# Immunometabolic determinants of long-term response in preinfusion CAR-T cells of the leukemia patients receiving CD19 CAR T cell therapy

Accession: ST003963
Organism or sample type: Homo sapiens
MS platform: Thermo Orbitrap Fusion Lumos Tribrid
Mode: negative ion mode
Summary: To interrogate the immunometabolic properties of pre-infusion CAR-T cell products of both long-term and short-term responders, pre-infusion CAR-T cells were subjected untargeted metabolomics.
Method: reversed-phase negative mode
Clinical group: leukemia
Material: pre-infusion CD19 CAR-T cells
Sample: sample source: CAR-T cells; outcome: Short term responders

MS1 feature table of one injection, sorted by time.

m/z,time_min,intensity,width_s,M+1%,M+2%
457.013,11.88,2.0e5,13,-,-
518.991,11.88,1.7e5,15,-,-
591.012,11.88,1.6e5,8,-,-
212.911,11.88,1.4e5,4,-,-
637.013,11.88,1.4e5,3,-,-
504.995,11.88,1.3e5,10,-,-
555.030,11.88,9.6e4,5,-,-
136.892,11.88,9.3e4,8,-,-
885.552,11.90,2.5e5,8,-,-
286.994,11.90,1.5e5,4,-,-
121.944,11.90,1.3e5,6,-,-
571.024,11.90,1.2e5,9,-,-
471.028,11.90,9.6e4,8,-,-
557.027,11.90,9.4e4,4,-,-
119.947,11.90,3.2e5,5,-,-
465.305,11.90,2.2e5,5,-,-
532.926,11.90,2.1e5,4,-,-
382.131,11.90,1.9e5,3,-,-
350.929,11.90,1.4e5,6,-,-
647.017,11.90,1.3e5,4,-,-
301.011,11.90,1.2e5,7,-,-
245.003,11.90,1.1e5,7,-,-
473.283,11.90,9.3e4,4,-,-
365.141,11.91,2.8e5,3,-,-
497.168,11.91,1.9e5,4,-,-
549.020,11.91,1.4e5,5,-,-
241.072,11.91,1.4e5,3,-,-
567.011,11.91,1.4e5,3,-,-
233.005,11.91,1.3e5,5,-,-
569.026,11.91,1.3e5,6,-,-
418.916,11.91,1.2e5,4,-,-
188.998,11.91,9.8e4,7,-,-
554.891,11.91,8.7e4,3,-,-
507.028,11.91,8.5e4,8,-,-
486.904,11.91,8.0e4,4,-,-
333.938,11.92,3.7e5,5,-,-
265.951,11.92,2.4e5,4,-,-
886.554,11.92,1.7e5,7,-,-
323.910,11.92,1.4e5,4,-,-
391.898,11.92,1.0e5,2,-,-
